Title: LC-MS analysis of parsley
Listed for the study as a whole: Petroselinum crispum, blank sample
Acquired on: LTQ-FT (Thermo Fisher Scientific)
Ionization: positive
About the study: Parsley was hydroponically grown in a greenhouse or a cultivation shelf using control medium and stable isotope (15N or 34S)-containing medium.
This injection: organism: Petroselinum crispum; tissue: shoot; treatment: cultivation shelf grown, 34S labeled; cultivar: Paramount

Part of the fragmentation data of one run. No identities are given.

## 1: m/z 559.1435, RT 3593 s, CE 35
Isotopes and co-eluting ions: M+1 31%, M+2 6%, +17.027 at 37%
Mass & Abundance \\
310.283 & 263 \\
395.290 & 167 \\
429.342 & 188 \\
458.251 & 147 \\
477.330 & 252 \\
487.959 & 167 \\
515.486 & 153 \\
523.246 & 251 \\
540.532 & 744 \\
541.385 & 1000 \\

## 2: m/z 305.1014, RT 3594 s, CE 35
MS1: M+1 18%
Mass & Abundance \\
203.017 & 1000 \\

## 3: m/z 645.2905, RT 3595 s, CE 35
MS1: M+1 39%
Mass & Abundance \\
448.254 & 29 \\
490.232 & 47 \\
522.220 & 89 \\
523.364 & 23 \\
595.259 & 37 \\
613.243 & 1000 \\

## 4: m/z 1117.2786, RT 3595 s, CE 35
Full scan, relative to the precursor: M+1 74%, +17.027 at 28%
Mass & Abundance \\
581.469 & 1000 \\
599.463 & 708 \\
617.221 & 521 \\
756.488 & 636 \\
999.099 & 683 \\
1066.842 & 556 \\
1076.141 & 681 \\
1080.520 & 666 \\
1081.729 & 465 \\
1099.768 & 654 \\

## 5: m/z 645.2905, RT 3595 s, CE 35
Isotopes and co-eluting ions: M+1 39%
Mass & Abundance \\
448.293 & 21 \\
490.323 & 41 \\
522.237 & 83 \\
523.291 & 21 \\
595.352 & 32 \\
613.286 & 1000 \\
614.380 & 345 \\

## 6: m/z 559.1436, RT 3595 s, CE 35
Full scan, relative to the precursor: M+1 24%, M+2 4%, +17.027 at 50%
Mass & Abundance \\
223.173 & 102 \\
235.113 & 100 \\
290.851 & 102 \\
348.310 & 106 \\
473.287 & 128 \\
536.201 & 155 \\
537.414 & 131 \\
540.708 & 250 \\
541.505 & 1000 \\
550.023 & 130 \\

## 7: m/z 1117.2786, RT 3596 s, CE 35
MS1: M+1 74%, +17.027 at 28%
Mass & Abundance \\
515.405 & 352 \\
617.444 & 551 \\
618.142 & 470 \\
641.273 & 477 \\
916.887 & 514 \\
934.451 & 371 \\
1022.240 & 434 \\
1059.826 & 369 \\
1074.882 & 448 \\
1099.441 & 1000 \\

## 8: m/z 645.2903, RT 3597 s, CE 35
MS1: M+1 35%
Mass & Abundance \\
399.084 & 22 \\
448.244 & 20 \\
490.261 & 50 \\
492.334 & 21 \\
522.241 & 77 \\
523.253 & 22 \\
595.268 & 25 \\
613.304 & 1000 \\
614.356 & 329 \\

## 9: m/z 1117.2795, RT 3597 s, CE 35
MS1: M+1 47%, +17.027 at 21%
Mass & Abundance \\
585.242 & 441 \\
599.569 & 952 \\
617.143 & 236 \\
675.179 & 551 \\
786.620 & 421 \\
796.612 & 349 \\
855.639 & 794 \\
890.365 & 1000 \\
935.573 & 259 \\
1098.572 & 685 \\

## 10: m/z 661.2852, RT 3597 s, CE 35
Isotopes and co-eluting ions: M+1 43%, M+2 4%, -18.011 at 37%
Mass & Abundance \\
325.074 & 90 \\
357.043 & 59 \\
464.300 & 56 \\
496.325 & 190 \\
508.350 & 200 \\
538.369 & 153 \\
585.325 & 156 \\
611.274 & 125 \\
629.281 & 1000 \\
643.435 & 299 \\

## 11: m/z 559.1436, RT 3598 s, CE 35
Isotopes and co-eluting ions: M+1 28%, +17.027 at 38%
Mass & Abundance \\
349.936 & 162 \\
395.296 & 128 \\
407.019 & 160 \\
494.335 & 136 \\
513.216 & 124 \\
522.938 & 274 \\
530.182 & 165 \\
541.110 & 1000 \\
545.291 & 157 \\
549.995 & 254 \\

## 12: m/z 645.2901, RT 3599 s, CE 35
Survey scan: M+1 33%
Mass & Abundance \\
299.127 & 21 \\
448.243 & 26 \\
490.238 & 43 \\
492.267 & 22 \\
522.229 & 76 \\
523.264 & 25 \\
595.290 & 26 \\
613.325 & 1000 \\
614.303 & 365 \\

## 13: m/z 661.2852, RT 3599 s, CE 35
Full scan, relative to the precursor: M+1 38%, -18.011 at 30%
Mass & Abundance \\
357.144 & 99 \\
496.280 & 120 \\
508.553 & 79 \\
522.332 & 96 \\
538.192 & 132 \\
585.413 & 171 \\
611.394 & 116 \\
629.287 & 1000 \\
642.669 & 86 \\
643.436 & 284 \\

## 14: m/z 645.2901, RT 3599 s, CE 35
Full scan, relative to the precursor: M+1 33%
Mass & Abundance \\
449.290 & 22 \\
491.266 & 31 \\
523.285 & 55 \\
596.301 & 29 \\
614.257 & 1000 \\
615.300 & 204 \\

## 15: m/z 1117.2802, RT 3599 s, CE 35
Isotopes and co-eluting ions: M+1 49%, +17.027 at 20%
Mass & Abundance \\
392.132 & 967 \\
495.661 & 669 \\
496.468 & 1000 \\
772.530 & 537 \\
892.310 & 841 \\
913.135 & 565 \\
936.452 & 982 \\
954.457 & 557 \\
1086.310 & 563 \\
1090.288 & 621 \\

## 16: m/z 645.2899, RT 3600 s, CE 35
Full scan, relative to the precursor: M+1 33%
Mass & Abundance \\
448.291 & 30 \\
490.329 & 38 \\
492.289 & 20 \\
522.246 & 65 \\
595.346 & 38 \\
613.295 & 1000 \\

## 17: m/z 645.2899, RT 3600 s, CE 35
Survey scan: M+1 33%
Mass & Abundance \\
299.114 & 21 \\
490.217 & 40 \\
522.310 & 66 \\
595.322 & 26 \\
613.286 & 1000 \\
614.299 & 329 \\

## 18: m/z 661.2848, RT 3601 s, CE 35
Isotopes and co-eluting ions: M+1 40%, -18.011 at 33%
Mass & Abundance \\
496.282 & 520 \\
498.198 & 323 \\
508.257 & 187 \\
538.241 & 125 \\
617.301 & 336 \\
628.854 & 842 \\
629.522 & 909 \\
633.166 & 255 \\
636.212 & 164 \\
643.491 & 1000 \\

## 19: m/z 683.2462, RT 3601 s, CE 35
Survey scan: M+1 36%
Mass & Abundance \\
651.307 & 1000 \\

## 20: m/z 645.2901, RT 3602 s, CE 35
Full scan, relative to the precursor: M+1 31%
Mass & Abundance \\
448.220 & 26 \\
490.293 & 49 \\
522.211 & 65 \\
595.414 & 39 \\
613.273 & 1000 \\

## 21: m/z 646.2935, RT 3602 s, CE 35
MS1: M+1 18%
Mass & Abundance \\
490.241 & 46 \\
522.235 & 67 \\
523.256 & 26 \\
595.322 & 28 \\
613.303 & 1000 \\
614.266 & 325 \\

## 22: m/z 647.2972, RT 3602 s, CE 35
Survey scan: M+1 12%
Mass & Abundance \\
491.272 & 33 \\
523.239 & 58 \\
596.337 & 26 \\
614.266 & 1000 \\
615.297 & 204 \\

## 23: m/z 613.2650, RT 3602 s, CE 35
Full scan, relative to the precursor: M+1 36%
Mass & Abundance \\
430.259 & 70 \\
448.233 & 1000 \\
449.274 & 325 \\
450.370 & 71 \\
460.351 & 606 \\
476.411 & 420 \\
477.220 & 387 \\
490.265 & 358 \\
567.445 & 85 \\
595.294 & 558 \\

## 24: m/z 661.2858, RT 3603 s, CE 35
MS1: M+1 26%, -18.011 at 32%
Mass & Abundance \\
496.177 & 174 \\
506.195 & 114 \\
508.348 & 190 \\
522.457 & 87 \\
538.225 & 308 \\
584.973 & 108 \\
610.805 & 85 \\
611.474 & 109 \\
629.250 & 1000 \\
643.400 & 456 \\

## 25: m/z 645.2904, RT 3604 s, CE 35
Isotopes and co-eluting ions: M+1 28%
Mass & Abundance \\
448.185 & 35 \\
490.359 & 43 \\
522.261 & 74 \\
595.397 & 30 \\
613.283 & 1000 \\

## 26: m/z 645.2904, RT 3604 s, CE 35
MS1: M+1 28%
Mass & Abundance \\
448.227 & 27 \\
490.287 & 40 \\
522.271 & 78 \\
523.287 & 25 \\
595.362 & 20 \\
613.314 & 1000 \\
614.319 & 337 \\

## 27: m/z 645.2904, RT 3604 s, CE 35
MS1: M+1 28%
Mass & Abundance \\
491.279 & 38 \\
523.322 & 61 \\
596.279 & 32 \\
613.755 & 128 \\
614.372 & 1000 \\
615.376 & 222 \\

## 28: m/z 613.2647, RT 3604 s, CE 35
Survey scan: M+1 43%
Mass & Abundance \\
430.315 & 94 \\
448.216 & 1000 \\
449.223 & 318 \\
450.394 & 102 \\
460.270 & 637 \\
476.288 & 377 \\
477.218 & 482 \\
490.263 & 430 \\
567.349 & 101 \\
595.422 & 663 \\

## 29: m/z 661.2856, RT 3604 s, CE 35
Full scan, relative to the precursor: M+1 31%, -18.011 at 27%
Mass & Abundance \\
325.129 & 83 \\
496.251 & 76 \\
506.274 & 72 \\
508.357 & 178 \\
538.201 & 588 \\
585.322 & 86 \\
611.191 & 157 \\
629.241 & 1000 \\
642.681 & 70 \\
643.454 & 259 \\

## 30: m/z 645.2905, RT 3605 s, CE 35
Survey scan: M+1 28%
Mass & Abundance \\
448.296 & 32 \\
490.251 & 38 \\
522.250 & 76 \\
595.361 & 34 \\
613.289 & 1000 \\

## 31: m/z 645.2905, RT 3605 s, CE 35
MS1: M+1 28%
Mass & Abundance \\
448.242 & 23 \\
490.322 & 45 \\
522.264 & 77 \\
523.326 & 24 \\
595.277 & 23 \\
613.315 & 1000 \\
614.306 & 337 \\

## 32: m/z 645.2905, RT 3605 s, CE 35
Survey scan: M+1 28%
Mass & Abundance \\
491.278 & 23 \\
522.420 & 22 \\
523.265 & 51 \\
596.382 & 23 \\
614.268 & 1000 \\
615.290 & 218 \\

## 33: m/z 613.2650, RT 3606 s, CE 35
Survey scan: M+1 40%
Mass & Abundance \\
430.261 & 97 \\
448.237 & 1000 \\
449.271 & 350 \\
450.408 & 84 \\
460.323 & 646 \\
476.386 & 413 \\
477.225 & 430 \\
478.319 & 95 \\
490.253 & 361 \\
595.368 & 701 \\

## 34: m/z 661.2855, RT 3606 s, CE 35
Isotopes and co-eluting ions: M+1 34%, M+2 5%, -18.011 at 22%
Mass & Abundance \\
325.120 & 52 \\
496.167 & 90 \\
506.280 & 67 \\
508.387 & 122 \\
538.173 & 520 \\
585.242 & 60 \\
611.282 & 125 \\
629.215 & 1000 \\
642.626 & 67 \\
643.306 & 257 \\

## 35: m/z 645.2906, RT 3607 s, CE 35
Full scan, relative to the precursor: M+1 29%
Mass & Abundance \\
299.267 & 20 \\
448.225 & 30 \\
490.237 & 46 \\
522.271 & 82 \\
595.273 & 35 \\
613.277 & 1000 \\

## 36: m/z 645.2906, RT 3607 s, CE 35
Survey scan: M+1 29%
Mass & Abundance \\
399.130 & 20 \\
490.229 & 43 \\
522.261 & 71 \\
523.274 & 27 \\
613.288 & 1000 \\
614.315 & 362 \\

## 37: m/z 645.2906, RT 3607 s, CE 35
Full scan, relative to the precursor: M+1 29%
Mass & Abundance \\
491.265 & 32 \\
523.278 & 60 \\
596.380 & 28 \\
614.308 & 1000 \\
615.304 & 202 \\

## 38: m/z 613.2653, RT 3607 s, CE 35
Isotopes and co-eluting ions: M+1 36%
Mass & Abundance \\
430.248 & 81 \\
448.214 & 1000 \\
449.295 & 285 \\
460.270 & 568 \\
476.265 & 344 \\
477.174 & 443 \\
478.331 & 93 \\
490.269 & 394 \\
567.381 & 78 \\
595.327 & 642 \\

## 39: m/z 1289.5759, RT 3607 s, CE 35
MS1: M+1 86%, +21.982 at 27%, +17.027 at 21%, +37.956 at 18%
Mass & Abundance \\
451.960 & 136 \\
861.224 & 1000 \\
1206.588 & 718 \\

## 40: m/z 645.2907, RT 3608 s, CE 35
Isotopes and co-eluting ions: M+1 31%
Mass & Abundance \\
448.229 & 26 \\
490.252 & 52 \\
522.219 & 67 \\
595.373 & 36 \\
613.293 & 1000 \\

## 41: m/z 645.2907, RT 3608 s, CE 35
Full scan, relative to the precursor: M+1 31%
Mass & Abundance \\
299.165 & 25 \\
448.253 & 25 \\
490.256 & 45 \\
522.285 & 80 \\
523.327 & 26 \\
595.328 & 22 \\
613.285 & 1000 \\
614.315 & 354 \\

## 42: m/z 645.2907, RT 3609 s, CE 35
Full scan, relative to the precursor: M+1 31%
Mass & Abundance \\
491.277 & 34 \\
523.275 & 60 \\
596.372 & 25 \\
614.282 & 1000 \\
615.307 & 204 \\

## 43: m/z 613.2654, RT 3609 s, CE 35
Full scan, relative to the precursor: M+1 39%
Mass & Abundance \\
430.294 & 76 \\
448.236 & 1000 \\
449.258 & 297 \\
450.391 & 70 \\
460.247 & 527 \\
476.408 & 356 \\
477.203 & 354 \\
490.235 & 419 \\
567.344 & 87 \\
595.359 & 590 \\

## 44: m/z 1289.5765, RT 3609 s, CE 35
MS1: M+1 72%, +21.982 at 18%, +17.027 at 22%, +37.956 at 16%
Mass & Abundance \\
742.372 & 422 \\
1271.462 & 1000 \\

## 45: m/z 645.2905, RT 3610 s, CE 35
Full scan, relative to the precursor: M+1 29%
Mass & Abundance \\
448.236 & 29 \\
490.348 & 40 \\
522.266 & 70 \\
595.397 & 32 \\
613.307 & 1000 \\

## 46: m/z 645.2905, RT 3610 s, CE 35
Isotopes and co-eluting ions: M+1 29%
Mass & Abundance \\
448.232 & 21 \\
490.239 & 39 \\
522.215 & 72 \\
523.322 & 26 \\
595.316 & 27 \\
613.300 & 1000 \\
614.379 & 348 \\

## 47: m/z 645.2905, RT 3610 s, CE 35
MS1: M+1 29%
Mass & Abundance \\
491.321 & 29 \\
523.319 & 54 \\
596.350 & 31 \\
613.699 & 108 \\
614.340 & 1000 \\
615.440 & 191 \\

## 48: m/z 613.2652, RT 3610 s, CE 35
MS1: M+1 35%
Mass & Abundance \\
448.216 & 1000 \\
449.292 & 284 \\
450.300 & 69 \\
460.264 & 597 \\
476.293 & 341 \\
477.195 & 435 \\
478.275 & 94 \\
490.241 & 359 \\
567.418 & 82 \\
595.413 & 572 \\

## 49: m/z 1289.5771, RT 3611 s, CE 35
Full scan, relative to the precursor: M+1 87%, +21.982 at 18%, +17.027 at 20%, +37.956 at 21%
Mass & Abundance \\
403.239 & 589 \\
1058.198 & 1000 \\

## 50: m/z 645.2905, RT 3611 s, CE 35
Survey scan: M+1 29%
Mass & Abundance \\
448.293 & 32 \\
490.286 & 50 \\
522.225 & 69 \\
595.368 & 31 \\
613.295 & 1000 \\

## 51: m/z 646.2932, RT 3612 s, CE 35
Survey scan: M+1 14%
Mass & Abundance \\
448.235 & 25 \\
490.249 & 45 \\
522.210 & 85 \\
595.342 & 24 \\
613.346 & 1000 \\
614.289 & 324 \\

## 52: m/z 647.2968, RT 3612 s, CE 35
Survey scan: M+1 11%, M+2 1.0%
Mass & Abundance \\
491.282 & 38 \\
523.247 & 64 \\
596.380 & 36 \\
613.679 & 117 \\
614.316 & 1000 \\
615.299 & 217 \\

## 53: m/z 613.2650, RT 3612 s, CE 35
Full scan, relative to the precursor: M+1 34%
Mass & Abundance \\
430.326 & 86 \\
448.216 & 1000 \\
449.283 & 285 \\
450.379 & 80 \\
460.244 & 531 \\
476.229 & 319 \\
477.185 & 469 \\
490.232 & 414 \\
567.319 & 93 \\
595.327 & 644 \\

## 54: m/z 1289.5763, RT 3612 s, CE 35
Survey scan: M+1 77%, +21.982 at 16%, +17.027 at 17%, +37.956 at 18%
Mass & Abundance \\
670.745 & 228 \\
905.600 & 304 \\
1270.905 & 1000 \\

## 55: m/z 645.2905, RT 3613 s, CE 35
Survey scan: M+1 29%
Mass & Abundance \\
448.223 & 28 \\
490.275 & 46 \\
522.209 & 75 \\
595.304 & 30 \\
613.300 & 1000 \\

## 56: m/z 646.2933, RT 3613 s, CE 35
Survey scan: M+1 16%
Mass & Abundance \\
299.191 & 21 \\
399.074 & 20 \\
448.215 & 24 \\
490.200 & 34 \\
522.270 & 78 \\
523.263 & 25 \\
595.287 & 26 \\
613.268 & 1000 \\
614.295 & 341 \\

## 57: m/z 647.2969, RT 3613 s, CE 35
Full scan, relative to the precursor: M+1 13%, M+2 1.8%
Mass & Abundance \\
449.255 & 22 \\
491.307 & 34 \\
522.446 & 24 \\
523.282 & 58 \\
614.300 & 1000 \\
615.311 & 206 \\

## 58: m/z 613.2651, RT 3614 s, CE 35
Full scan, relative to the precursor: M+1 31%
Mass & Abundance \\
430.297 & 93 \\
448.250 & 1000 \\
449.280 & 272 \\
450.376 & 82 \\
460.246 & 576 \\
476.408 & 346 \\
477.222 & 395 \\
490.194 & 331 \\
567.373 & 83 \\
595.358 & 619 \\

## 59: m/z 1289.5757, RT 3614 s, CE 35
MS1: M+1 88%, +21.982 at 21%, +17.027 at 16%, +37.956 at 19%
Mass & Abundance \\
1245.729 & 1000 \\

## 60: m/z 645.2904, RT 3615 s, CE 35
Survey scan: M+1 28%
Mass & Abundance \\
448.205 & 31 \\
490.294 & 45 \\
522.291 & 69 \\
595.377 & 33 \\
613.293 & 1000 \\

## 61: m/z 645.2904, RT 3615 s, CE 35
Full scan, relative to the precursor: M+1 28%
Mass & Abundance \\
299.197 & 20 \\
448.223 & 24 \\
490.214 & 51 \\
522.252 & 69 \\
523.307 & 23 \\
595.461 & 30 \\
613.310 & 1000 \\
614.331 & 328 \\

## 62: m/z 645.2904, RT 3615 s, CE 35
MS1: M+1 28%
Mass & Abundance \\
491.242 & 25 \\
523.258 & 57 \\
596.357 & 25 \\
614.234 & 1000 \\
615.347 & 203 \\

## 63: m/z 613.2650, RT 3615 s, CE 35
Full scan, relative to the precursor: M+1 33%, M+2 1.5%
Mass & Abundance \\
448.245 & 1000 \\
449.244 & 312 \\
450.394 & 83 \\
460.222 & 509 \\
476.378 & 370 \\
477.207 & 352 \\
478.255 & 68 \\
490.230 & 348 \\
567.407 & 71 \\
595.381 & 621 \\

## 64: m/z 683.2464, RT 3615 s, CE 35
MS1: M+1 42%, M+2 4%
Mass & Abundance \\
651.292 & 1000 \\

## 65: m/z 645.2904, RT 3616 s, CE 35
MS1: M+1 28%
Mass & Abundance \\
448.231 & 31 \\
490.265 & 45 \\
522.234 & 75 \\
595.406 & 30 \\
613.304 & 1000 \\

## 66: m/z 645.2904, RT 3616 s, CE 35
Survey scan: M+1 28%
Mass & Abundance \\
399.083 & 20 \\
448.230 & 23 \\
490.265 & 51 \\
522.269 & 86 \\
595.293 & 26 \\
613.267 & 1000 \\
614.303 & 370 \\

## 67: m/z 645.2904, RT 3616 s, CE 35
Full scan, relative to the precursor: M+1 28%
Mass & Abundance \\
491.300 & 32 \\
523.298 & 65 \\
596.263 & 23 \\
614.286 & 1000 \\
615.366 & 210 \\

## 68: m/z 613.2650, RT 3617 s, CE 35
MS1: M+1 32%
Mass & Abundance \\
430.254 & 85 \\
448.225 & 1000 \\
449.294 & 306 \\
450.411 & 83 \\
460.242 & 539 \\
476.344 & 402 \\
477.240 & 384 \\
478.303 & 102 \\
490.311 & 392 \\
595.466 & 646 \\

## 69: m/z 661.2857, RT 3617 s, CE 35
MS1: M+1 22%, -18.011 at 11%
Mass & Abundance \\
496.239 & 170 \\
522.460 & 67 \\
538.275 & 626 \\
539.371 & 81 \\
561.333 & 78 \\
585.230 & 157 \\
609.553 & 69 \\
611.346 & 119 \\
629.287 & 1000 \\
643.419 & 567 \\

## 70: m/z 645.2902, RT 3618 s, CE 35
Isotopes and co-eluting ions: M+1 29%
Mass & Abundance \\
448.238 & 27 \\
490.339 & 48 \\
522.235 & 76 \\
595.326 & 31 \\
613.343 & 1000 \\

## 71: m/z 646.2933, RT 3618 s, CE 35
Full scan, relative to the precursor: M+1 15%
Mass & Abundance \\
299.131 & 21 \\
448.256 & 26 \\
490.294 & 43 \\
522.256 & 73 \\
595.315 & 29 \\
613.264 & 1000 \\
614.299 & 306 \\

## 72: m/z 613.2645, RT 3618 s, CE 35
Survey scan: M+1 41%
Mass & Abundance \\
430.284 & 83 \\
448.235 & 1000 \\
449.262 & 325 \\
450.276 & 86 \\
460.257 & 643 \\
476.404 & 398 \\
477.216 & 334 \\
478.335 & 89 \\
490.253 & 407 \\
595.311 & 713 \\

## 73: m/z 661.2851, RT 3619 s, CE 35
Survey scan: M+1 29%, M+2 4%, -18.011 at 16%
Mass & Abundance \\
325.328 & 94 \\
477.916 & 117 \\
496.261 & 144 \\
508.466 & 200 \\
540.608 & 136 \\
611.335 & 411 \\
629.246 & 1000 \\
642.555 & 298 \\
643.435 & 277 \\
645.641 & 124 \\

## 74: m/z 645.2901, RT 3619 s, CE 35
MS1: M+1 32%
Mass & Abundance \\
448.222 & 28 \\
490.274 & 51 \\
522.288 & 73 \\
595.410 & 28 \\
613.325 & 1000 \\

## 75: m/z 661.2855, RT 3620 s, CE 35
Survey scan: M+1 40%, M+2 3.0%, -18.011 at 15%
Mass & Abundance \\
325.205 & 56 \\
496.311 & 59 \\
508.338 & 260 \\
522.317 & 115 \\
585.402 & 63 \\
611.261 & 181 \\
617.797 & 61 \\
629.211 & 1000 \\
642.648 & 67 \\
643.346 & 329 \\

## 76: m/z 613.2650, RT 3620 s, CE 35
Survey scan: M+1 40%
Mass & Abundance \\
430.289 & 104 \\
448.223 & 1000 \\
449.261 & 328 \\
450.353 & 91 \\
460.241 & 567 \\
476.353 & 424 \\
477.221 & 416 \\
490.324 & 405 \\
567.319 & 106 \\
595.267 & 761 \\

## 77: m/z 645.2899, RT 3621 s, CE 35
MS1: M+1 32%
Mass & Abundance \\
399.074 & 22 \\
448.243 & 24 \\
490.232 & 41 \\
522.201 & 68 \\
523.301 & 22 \\
595.352 & 26 \\
613.328 & 1000 \\
614.276 & 324 \\

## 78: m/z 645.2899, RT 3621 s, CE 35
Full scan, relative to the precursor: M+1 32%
Mass & Abundance \\
491.252 & 26 \\
523.228 & 53 \\
596.238 & 26 \\
614.263 & 1000 \\
615.291 & 200 \\

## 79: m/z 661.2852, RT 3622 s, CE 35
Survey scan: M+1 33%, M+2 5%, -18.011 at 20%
Mass & Abundance \\
325.126 & 102 \\
464.269 & 75 \\
496.169 & 105 \\
508.355 & 154 \\
524.347 & 62 \\
538.282 & 185 \\
585.334 & 102 \\
611.348 & 187 \\
629.166 & 1000 \\
643.353 & 424 \\

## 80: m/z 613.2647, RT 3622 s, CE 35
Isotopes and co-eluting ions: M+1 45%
Mass & Abundance \\
448.233 & 1000 \\
449.271 & 302 \\
450.272 & 88 \\
460.359 & 525 \\
476.372 & 393 \\
477.221 & 322 \\
478.245 & 78 \\
490.270 & 375 \\
567.326 & 79 \\
595.305 & 628 \\

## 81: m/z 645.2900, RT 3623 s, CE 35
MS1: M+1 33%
Mass & Abundance \\
448.267 & 30 \\
490.313 & 49 \\
522.275 & 69 \\
595.406 & 30 \\
613.295 & 1000 \\

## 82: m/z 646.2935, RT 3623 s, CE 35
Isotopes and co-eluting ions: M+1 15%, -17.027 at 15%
Mass & Abundance \\
448.213 & 22 \\
490.229 & 42 \\
492.325 & 22 \\
522.210 & 74 \\
523.229 & 29 \\
595.283 & 24 \\
613.306 & 1000 \\
614.305 & 333 \\

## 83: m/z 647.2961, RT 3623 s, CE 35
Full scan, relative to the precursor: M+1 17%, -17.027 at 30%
Mass & Abundance \\
491.290 & 34 \\
523.260 & 68 \\
596.280 & 30 \\
614.277 & 1000 \\
615.388 & 206 \\

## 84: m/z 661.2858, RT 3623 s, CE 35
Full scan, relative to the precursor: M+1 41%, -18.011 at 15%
Mass & Abundance \\
325.201 & 84 \\
496.144 & 162 \\
508.316 & 175 \\
522.377 & 69 \\
538.278 & 243 \\
585.422 & 125 \\
611.261 & 132 \\
629.262 & 1000 \\
642.628 & 82 \\
643.476 & 385 \\

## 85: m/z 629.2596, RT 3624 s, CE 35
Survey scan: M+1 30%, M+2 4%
Mass & Abundance \\
299.254 & 63 \\
585.279 & 1000 \\
611.226 & 420 \\

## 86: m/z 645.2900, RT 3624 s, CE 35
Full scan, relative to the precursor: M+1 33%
Mass & Abundance \\
448.264 & 31 \\
490.372 & 45 \\
522.224 & 76 \\
595.265 & 26 \\
613.288 & 1000 \\

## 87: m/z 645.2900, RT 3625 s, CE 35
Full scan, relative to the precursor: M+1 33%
Mass & Abundance \\
448.210 & 27 \\
490.209 & 45 \\
492.302 & 20 \\
522.227 & 67 \\
523.277 & 21 \\
595.318 & 22 \\
613.298 & 1000 \\
614.290 & 341 \\

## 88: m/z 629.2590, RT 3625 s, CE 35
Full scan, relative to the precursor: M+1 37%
Mass & Abundance \\
299.239 & 55 \\
432.373 & 29 \\
585.328 & 1000 \\
610.675 & 57 \\
611.332 & 396 \\

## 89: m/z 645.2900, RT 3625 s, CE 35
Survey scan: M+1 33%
Mass & Abundance \\
491.285 & 33 \\
523.267 & 50 \\
596.324 & 22 \\
614.276 & 1000 \\
615.322 & 213 \\

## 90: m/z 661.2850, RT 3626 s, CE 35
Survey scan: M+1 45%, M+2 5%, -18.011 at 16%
Mass & Abundance \\
496.152 & 154 \\
508.318 & 229 \\
522.255 & 55 \\
526.404 & 54 \\
538.335 & 587 \\
585.301 & 148 \\
611.225 & 220 \\
628.545 & 198 \\
629.314 & 1000 \\
643.425 & 536 \\

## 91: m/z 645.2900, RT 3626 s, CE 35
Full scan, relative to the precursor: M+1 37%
Mass & Abundance \\
448.314 & 29 \\
490.275 & 46 \\
522.245 & 71 \\
595.295 & 39 \\
613.260 & 1000 \\

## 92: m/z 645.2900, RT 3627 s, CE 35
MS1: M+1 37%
Mass & Abundance \\
490.250 & 33 \\
522.274 & 86 \\
523.307 & 24 \\
595.372 & 25 \\
613.297 & 1000 \\
614.309 & 348 \\

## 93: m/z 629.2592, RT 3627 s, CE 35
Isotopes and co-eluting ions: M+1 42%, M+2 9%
Mass & Abundance \\
299.281 & 63 \\
432.240 & 21 \\
585.282 & 1000 \\
610.734 & 81 \\
611.426 & 366 \\

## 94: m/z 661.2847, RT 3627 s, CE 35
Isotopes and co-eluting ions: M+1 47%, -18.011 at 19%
Mass & Abundance \\
325.182 & 108 \\
357.192 & 97 \\
496.107 & 96 \\
508.275 & 230 \\
538.226 & 354 \\
585.282 & 158 \\
611.287 & 142 \\
628.721 & 137 \\
629.411 & 1000 \\
643.407 & 560 \\

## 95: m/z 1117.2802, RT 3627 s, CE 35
Mass & Abundance \\
584.245 & 204 \\
592.425 & 385 \\
640.008 & 210 \\
648.604 & 972 \\
691.304 & 204 \\
704.981 & 892 \\
705.727 & 523 \\
1018.909 & 1000 \\
1019.637 & 602 \\
1057.064 & 303 \\

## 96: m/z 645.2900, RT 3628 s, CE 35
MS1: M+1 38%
Mass & Abundance \\
448.283 & 32 \\
490.292 & 44 \\
522.262 & 80 \\
595.449 & 28 \\
601.297 & 38 \\
613.291 & 1000 \\

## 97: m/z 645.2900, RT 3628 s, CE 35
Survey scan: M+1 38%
Mass & Abundance \\
448.224 & 23 \\
490.221 & 44 \\
522.235 & 73 \\
523.274 & 31 \\
595.339 & 32 \\
601.231 & 21 \\
613.294 & 1000 \\
614.307 & 332 \\

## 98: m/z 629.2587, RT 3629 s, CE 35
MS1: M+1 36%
Mass & Abundance \\
299.283 & 69 \\
585.327 & 1000 \\
611.250 & 495 \\

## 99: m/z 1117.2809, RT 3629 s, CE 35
Mass & Abundance \\
517.817 & 182 \\
639.769 & 168 \\
648.429 & 260 \\
649.111 & 259 \\
682.001 & 155 \\
696.191 & 135 \\
705.060 & 1000 \\
1019.035 & 805 \\
1020.056 & 179 \\
1057.132 & 101 \\

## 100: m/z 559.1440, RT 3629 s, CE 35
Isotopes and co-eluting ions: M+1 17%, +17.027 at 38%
Mass & Abundance \\
361.139 & 131 \\
371.320 & 179 \\
378.247 & 152 \\
477.845 & 131 \\
514.816 & 262 \\
523.168 & 234 \\
531.291 & 321 \\
540.393 & 450 \\
541.306 & 1000 \\
549.955 & 351 \\

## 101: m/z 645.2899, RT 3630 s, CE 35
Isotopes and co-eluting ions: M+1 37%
Mass & Abundance \\
448.198 & 35 \\
490.225 & 49 \\
522.236 & 89 \\
595.400 & 33 \\
601.350 & 37 \\
613.265 & 1000 \\
627.220 & 39 \\

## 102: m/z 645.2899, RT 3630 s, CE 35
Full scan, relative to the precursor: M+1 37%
Mass & Abundance \\
448.229 & 23 \\
490.216 & 45 \\
522.280 & 76 \\
523.214 & 26 \\
595.294 & 22 \\
601.315 & 27 \\
613.295 & 1000 \\
614.322 & 296 \\

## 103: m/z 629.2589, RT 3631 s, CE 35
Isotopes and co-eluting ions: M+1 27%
Mass & Abundance \\
299.238 & 54 \\
432.383 & 20 \\
585.287 & 1000 \\
610.651 & 53 \\
611.323 & 388 \\

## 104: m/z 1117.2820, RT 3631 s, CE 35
Mass & Abundance \\
591.954 & 233 \\
639.447 & 128 \\
640.369 & 129 \\
648.384 & 772 \\
650.026 & 162 \\
705.012 & 1000 \\
746.291 & 206 \\
803.006 & 274 \\
859.802 & 522 \\
1019.032 & 733 \\

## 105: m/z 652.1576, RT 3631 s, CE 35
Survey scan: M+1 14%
Mass & Abundance \\
271.082 & 1000 \\
272.140 & 130 \\
403.201 & 30 \\
433.095 & 39 \\
475.161 & 37 \\
519.157 & 611 \\
520.163 & 148 \\
565.099 & 60 \\
633.299 & 23 \\

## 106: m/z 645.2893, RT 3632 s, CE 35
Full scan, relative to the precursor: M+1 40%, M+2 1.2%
Mass & Abundance \\
448.299 & 32 \\
490.242 & 41 \\
522.225 & 74 \\
595.394 & 29 \\
601.361 & 36 \\
613.319 & 1000 \\
627.310 & 33 \\

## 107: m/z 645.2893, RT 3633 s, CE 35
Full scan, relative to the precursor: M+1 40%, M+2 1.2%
Mass & Abundance \\
399.089 & 20 \\
448.223 & 25 \\
490.305 & 48 \\
522.217 & 73 \\
523.333 & 30 \\
595.341 & 24 \\
601.271 & 27 \\
613.310 & 1000 \\
614.294 & 338 \\
627.259 & 23 \\

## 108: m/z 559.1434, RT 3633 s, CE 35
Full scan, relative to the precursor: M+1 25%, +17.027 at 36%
Mass & Abundance \\
255.103 & 144 \\
379.259 & 249 \\
397.093 & 139 \\
510.521 & 170 \\
531.271 & 153 \\
538.092 & 147 \\
540.357 & 779 \\
541.298 & 1000 \\
546.977 & 196 \\
549.805 & 255 \\

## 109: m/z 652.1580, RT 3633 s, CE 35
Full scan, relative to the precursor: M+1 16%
Mass & Abundance \\
271.074 & 1000 \\
272.155 & 148 \\
403.146 & 22 \\
433.147 & 49 \\
475.181 & 35 \\
519.162 & 623 \\
520.148 & 138 \\
565.187 & 58 \\
633.219 & 27 \\

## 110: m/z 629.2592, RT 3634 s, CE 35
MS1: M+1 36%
Mass & Abundance \\
299.146 & 68 \\
585.292 & 1000 \\
610.519 & 51 \\
611.314 & 499 \\

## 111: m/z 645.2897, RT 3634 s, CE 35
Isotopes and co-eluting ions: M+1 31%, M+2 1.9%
Mass & Abundance \\
448.212 & 29 \\
490.268 & 53 \\
492.305 & 25 \\
522.309 & 79 \\
595.272 & 35 \\
601.294 & 56 \\
613.277 & 1000 \\
627.323 & 41 \\

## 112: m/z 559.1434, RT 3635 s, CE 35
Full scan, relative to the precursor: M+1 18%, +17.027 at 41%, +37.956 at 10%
Mass & Abundance \\
311.276 & 128 \\
379.243 & 132 \\
427.183 & 177 \\
435.345 & 174 \\
472.353 & 121 \\
513.201 & 182 \\
523.298 & 234 \\
540.730 & 1000 \\
541.591 & 751 \\
550.525 & 126 \\

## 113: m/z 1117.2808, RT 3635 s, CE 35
Mass & Abundance \\
639.792 & 109 \\
648.358 & 124 \\
705.074 & 1000 \\
706.022 & 106 \\
753.686 & 88 \\
915.575 & 133 \\
1019.113 & 406 \\
1019.928 & 112 \\
1035.944 & 120 \\
1069.714 & 109 \\

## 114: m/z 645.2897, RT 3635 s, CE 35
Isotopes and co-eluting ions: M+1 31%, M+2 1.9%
Mass & Abundance \\
448.203 & 24 \\
490.241 & 40 \\
492.294 & 20 \\
522.278 & 84 \\
523.234 & 27 \\
595.328 & 35 \\
601.291 & 24 \\
602.261 & 22 \\
613.283 & 1000 \\
614.295 & 422 \\

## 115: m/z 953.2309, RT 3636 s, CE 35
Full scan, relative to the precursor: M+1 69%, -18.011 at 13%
Mass & Abundance \\
395.127 & 799 \\
435.187 & 339 \\
451.284 & 390 \\
607.369 & 429 \\
686.993 & 643 \\
816.110 & 519 \\
845.950 & 399 \\
900.840 & 407 \\
934.634 & 1000 \\
935.421 & 634 \\

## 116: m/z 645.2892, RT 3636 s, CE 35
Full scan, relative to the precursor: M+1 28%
Mass & Abundance \\
448.347 & 29 \\
490.227 & 52 \\
522.185 & 75 \\
595.406 & 27 \\
601.419 & 34 \\
613.247 & 1000 \\
627.494 & 23 \\

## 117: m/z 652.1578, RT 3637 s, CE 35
Mass & Abundance \\
271.047 & 1000 \\
272.166 & 138 \\
403.224 & 23 \\
433.152 & 50 \\
475.204 & 35 \\
519.161 & 633 \\
520.242 & 149 \\
565.120 & 54 \\
633.236 & 23 \\

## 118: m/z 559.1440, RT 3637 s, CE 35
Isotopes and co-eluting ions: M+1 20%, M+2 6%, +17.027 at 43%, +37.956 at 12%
Mass & Abundance \\
311.215 & 254 \\
379.177 & 219 \\
391.364 & 162 \\
411.411 & 337 \\
427.498 & 154 \\
470.802 & 287 \\
515.305 & 179 \\
523.203 & 232 \\
540.674 & 1000 \\
541.566 & 585 \\
